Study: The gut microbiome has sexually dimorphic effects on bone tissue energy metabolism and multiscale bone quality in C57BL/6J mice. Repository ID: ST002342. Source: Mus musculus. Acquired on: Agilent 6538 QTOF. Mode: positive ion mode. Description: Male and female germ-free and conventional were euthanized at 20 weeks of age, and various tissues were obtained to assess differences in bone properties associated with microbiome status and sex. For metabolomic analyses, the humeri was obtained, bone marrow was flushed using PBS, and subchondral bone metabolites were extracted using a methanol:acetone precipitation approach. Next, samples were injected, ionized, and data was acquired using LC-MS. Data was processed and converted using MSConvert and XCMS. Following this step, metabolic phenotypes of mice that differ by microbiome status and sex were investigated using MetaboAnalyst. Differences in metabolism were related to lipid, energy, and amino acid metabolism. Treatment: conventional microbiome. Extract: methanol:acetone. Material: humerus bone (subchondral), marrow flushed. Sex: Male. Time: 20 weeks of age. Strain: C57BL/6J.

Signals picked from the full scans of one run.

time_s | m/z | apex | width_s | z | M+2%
14 | 267.090 | 1.2e3 | 8 | - | -
14 | 136.159 | 1.2e3 | 29 | - | -
15 | 130.155 | 3.6e3 | 40 | - | -
15 | 111.088 | 3.2e3 | 42 | - | -
15 | 284.326 | 1.9e3 | 23 | - | -
15 | 230.979 | 1.8e3 | 19 | - | -
15 | 770.841 | 1.8e3 | 35 | - | -
15 | 133.956 | 1.6e3 | 41 | - | -
15 | 259.108 | 1.5e3 | 27 | - | -
15 | 165.009 | 1.3e3 | 16 | - | -
17 | 137.110 | 8.3e3 | 40 | - | -
17 | 134.093 | 6.7e3 | 40 | - | -
17 | 118.120 | 3.9e3 | 38 | - | -
17 | 566.880 | 3.3e3 | 30 | - | -
17 | 204.058 | 2.6e3 | 39 | - | -
17 | 161.013 | 2.4e3 | 39 | - | -
17 | 198.125 | 2.3e3 | 14 | - | -
17 | 146.978 | 2.2e3 | 40 | - | -
17 | 268.958 | 2.0e3 | 37 | - | -
17 | 431.060 | 1.8e3 | 39 | - | -
18 | 362.917 | 6.1e3 | 38 | - | -
18 | 164.139 | 3.3e3 | 40 | - | -
18 | 120.078 | 1.7e3 | 11 | - | -
18 | 542.919 | 1.5e3 | 26 | - | -
19 | 108.077 | 9.4e3 | 41 | - | -
19 | 176.035 | 5.8e3 | 40 | - | -
19 | 107.965 | 4.3e3 | 39 | - | -
19 | 291.110 | 3.1e3 | 15 | - | -
19 | 135.102 | 2.8e3 | 36 | - | -
19 | 289.119 | 2.7e3 | 37 | - | -
19 | 104.954 | 2.4e3 | 21 | - | -
19 | 256.957 | 2.2e3 | 35 | - | -
19 | 213.007 | 2.2e3 | 39 | - | -
19 | 124.132 | 1.8e3 | 40 | - | -
19 | 315.088 | 1.8e3 | 10 | - | -
19 | 216.918 | 1.7e3 | 13 | - | -
19 | 289.155 | 1.7e3 | 35 | - | -
19 | 288.074 | 1.4e3 | 20 | - | -
19 | 474.934 | 1.4e3 | 14 | - | -
19 | 152.115 | 1.4e3 | 18 | - | -
19 | 172.029 | 1.3e3 | 8 | - | -
19 | 205.038 | 1.3e3 | 17 | - | -
21 | 148.110 | 6.9e3 | 42 | - | -
21 | 227.158 | 2.0e3 | 37 | - | -
21 | 102.222 | 9.3e2 | 12 | - | -
22 | 702.850 | 2.7e3 | 18 | - | -
22 | 191.024 | 2.1e3 | 40 | - | -
22 | 149.110 | 1.5e3 | 30 | - | -
24 | 176.141 | 4.1e3 | 35 | - | -
24 | 190.039 | 2.6e3 | 39 | - | -
24 | 132.075 | 2.1e3 | 40 | - | -
24 | 437.190 | 1.9e3 | 22 | - | -
24 | 226.210 | 1.4e3 | 15 | - | -
25 | 176.062 | 7.5e3 | 39 | - | -
25 | 125.087 | 5.4e3 | 32 | - | -
25 | 430.908 | 5.2e3 | 30 | - | -
25 | 126.969 | 1.8e3 | 33 | - | -
25 | 177.010 | 1.7e3 | 38 | - | -
25 | 252.965 | 1.7e3 | 8 | - | -
26 | 261.128 | 9.3e3 | 34 | - | -
26 | 136.045 | 3.5e3 | 39 | - | -
26 | 323.039 | 1.6e3 | 26 | - | -
26 | 369.252 | 1.4e3 | 14 | - | -
26 | 337.097 | 1.3e3 | 30 | - | -
26 | 317.116 | 1.1e3 | 29 | - | -
26 | 268.257 | 1.1e3 | 10 | - | -
26 | 260.044 | 9.4e2 | 23 | - | -
26 | 551.346 | 9.0e2 | 15 | - | -
28 | 295.087 | 7.1e3 | 40 | - | -
28 | 312.033 | 2.8e3 | 35 | - | -
28 | 507.324 | 1.4e3 | 7 | - | -
28 | 312.009 | 1.2e3 | 14 | - | -
29 | 162.992 | 9.6e3 | 26 | - | -
29 | 132.984 | 7.1e3 | 39 | - | -
29 | 217.097 | 6.4e3 | 42 | - | -
29 | 288.150 | 2.5e3 | 39 | - | -
29 | 276.059 | 1.3e3 | 11 | - | -
30 | 184.977 | 6.8e3 | 31 | - | -
30 | 139.121 | 4.1e3 | 40 | - | -
30 | 188.026 | 3.3e3 | 40 | - | -
30 | 198.121 | 2.4e3 | 11 | - | -
30 | 245.095 | 1.9e3 | 40 | - | -
30 | 437.183 | 1.8e3 | 19 | - | -
30 | 320.949 | 1.4e3 | 14 | - | -
32 | 349.176 | 1.9e3 | 38 | - | -
33 | 226.152 | 7.7e3 | 42 | - | -
33 | 162.047 | 6.8e3 | 39 | - | -
33 | 175.030 | 4.6e3 | 39 | - | -
33 | 305.154 | 4.6e3 | 20 | - | -
33 | 319.145 | 3.2e3 | 40 | - | -
33 | 106.062 | 2.1e3 | 41 | - | -
33 | 203.026 | 1.7e3 | 23 | - | -
33 | 227.027 | 1.7e3 | 16 | - | -
33 | 373.225 | 1.4e3 | 19 | - | -
33 | 241.039 | 1.2e3 | 12 | - | -
33 | 296.091 | 1.1e3 | 16 | - | -
34 | 355.141 | 2.2e3 | 22 | - | -
34 | 315.187 | 1.9e3 | 29 | - | -
34 | 189.010 | 1.6e3 | 26 | - | -
34 | 273.160 | 1.2e3 | 10 | - | -
36 | 231.058 | 3.6e3 | 25 | - | -
36 | 160.031 | 3.2e3 | 38 | - | -
36 | 217.041 | 2.2e3 | 38 | - | -
36 | 296.002 | 1.3e3 | 11 | - | -
36 | 434.939 | 1.0e3 | 14 | - | -
37 | 121.086 | 4.4e3 | 41 | - | -
37 | 295.147 | 2.8e3 | 39 | - | -
37 | 213.144 | 1.9e3 | 18 | - | -
37 | 296.289 | 1.7e3 | 7 | - | -
39 | 255.054 | 3.3e3 | 33 | - | -
39 | 389.243 | 2.0e3 | 39 | - | -
39 | 463.296 | 1.1e3 | 8 | - | -
39 | 141.134 | 9.8e2 | 11 | - | -
40 | 214.136 | 7.1e3 | 40 | 1 | -
40 | 120.078 | 2.0e3 | 18 | - | -
40 | 215.119 | 1.3e3 | 25 | - | -
40 | 447.283 | 9.2e2 | 10 | - | -
41 | 133.980 | 1.6e3 | 26 | - | -
43 | 162.012 | 2.6e3 | 11 | - | -
43 | 219.054 | 2.2e3 | 18 | - | -
44 | 233.072 | 2.4e3 | 33 | - | -
44 | 315.088 | 1.9e3 | 12 | - | -
44 | 269.985 | 1.4e3 | 7 | - | -
44 | 262.129 | 1.2e3 | 5 | - | -
44 | 303.135 | 1.1e3 | 12 | - | -
44 | 268.257 | 1.0e3 | 10 | - | -
44 | 507.324 | 8.5e2 | 7 | - | -
45 | 212.140 | 7.3e3 | 42 | - | -
45 | 198.125 | 2.7e3 | 15 | - | -
45 | 212.196 | 9.2e2 | 8 | - | -
47 | 104.954 | 2.4e3 | 8 | - | -
48 | 192.155 | 2.3e3 | 23 | - | -
48 | 174.143 | 1.3e3 | 10 | - | -
49 | 666.364 | 7.0e3 | 5 | - | -
51 | 553.251 | 1.3e4 | 5 | - | -
51 | 710.384 | 6.0e3 | 5 | - | -
51 | 577.328 | 3.5e3 | 5 | - | -
52 | 433.251 | 7.0e3 | 5 | - | -
55 | 637.383 | 5.8e3 | 4 | - | -
98 | 493.306 | 1.2e4 | 18 | - | -
100 | 795.552 | 1.2e4 | 10 | - | -
105 | 219.106 | 1.2e4 | 14 | - | -
108 | 245.133 | 1.3e4 | 48 | - | -
113 | 838.583 | 1.2e4 | 8 | - | -
113 | 818.462 | 1.0e4 | 20 | - | -
115 | 412.237 | 1.3e4 | 8 | - | -
115 | 243.111 | 1.1e4 | 14 | - | -
116 | 329.043 | 1.2e4 | 15 | - | -
116 | 392.999 | 9.8e3 | 7 | - | -
122 | 956.638 | 9.3e3 | 8 | - | -
123 | 597.302 | 1.1e4 | 16 | - | -
124 | 475.799 | 1.3e4 | 11 | - | -
128 | 303.959 | 1.0e4 | 16 | - | -
128 | 279.078 | 9.9e3 | 14 | - | -
130 | 388.935 | 9.2e3 | 11 | - | -
130 | 523.262 | 8.2e3 | 7 | - | -
132 | 438.187 | 9.8e3 | 18 | - | -
134 | 277.118 | 1.3e4 | 12 | - | -
135 | 136.045 | 1.0e4 | 12 | - | -
135 | 991.603 | 9.3e3 | 19 | - | -
135 | 884.581 | 9.2e3 | 5 | - | -
137 | 194.073 | 8.2e3 | 14 | - | -
137 | 329.043 | 8.0e3 | 18 | - | -
138 | 905.511 | 1.2e4 | 11 | - | -
139 | 432.267 | 1.2e4 | 22 | - | -
139 | 529.294 | 1.1e4 | 16 | - | -
139 | 371.943 | 1.0e4 | 18 | - | -
139 | 286.971 | 9.6e3 | 18 | - | -
141 | 321.123 | 7.6e3 | 7 | - | -
142 | 321.142 | 7.5e3 | 5 | - | -
143 | 118.120 | 1.2e4 | 42 | - | -
145 | 216.140 | 6.7e3 | 11 | - | -
145 | 175.952 | 6.6e3 | 5 | - | -
146 | 929.593 | 1.1e4 | 12 | - | -
147 | 217.097 | 1.2e4 | 53 | - | -
149 | 160.132 | 9.8e3 | 15 | - | -
150 | 551.305 | 9.5e3 | 14 | - | -
152 | 344.222 | 1.1e4 | 12 | - | -
152 | 434.250 | 1.0e4 | 10 | - | -
153 | 116.102 | 1.2e4 | 16 | - | -
154 | 200.970 | 1.2e4 | 38 | - | -
154 | 212.140 | 1.2e4 | 26 | - | -
156 | 212.997 | 1.2e4 | 12 | - | -
156 | 538.277 | 1.0e4 | 5 | - | -
156 | 103.952 | 9.4e3 | 23 | - | -
156 | 124.152 | 9.2e3 | 12 | - | -
156 | 371.159 | 7.8e3 | 8 | - | -
157 | 555.232 | 7.9e3 | 7 | - | -
157 | 520.323 | 7.9e3 | 5 | - | -
158 | 332.325 | 9.7e3 | 31 | - | -
158 | 226.152 | 7.9e3 | 15 | - | -
161 | 761.129 | 1.3e4 | 8 | - | -
161 | 484.279 | 1.1e4 | 14 | - | -
161 | 605.267 | 1.1e4 | 8 | - | -
161 | 573.315 | 7.8e3 | 10 | - | -
161 | 905.510 | 7.0e3 | 10 | - | -
168 | 340.349 | 1.3e4 | 12 | - | -
171 | 599.259 | 1.1e4 | 8 | - | -
172 | 893.162 | 1.0e4 | 18 | - | -
173 | 949.537 | 1.3e4 | 7 | - | -
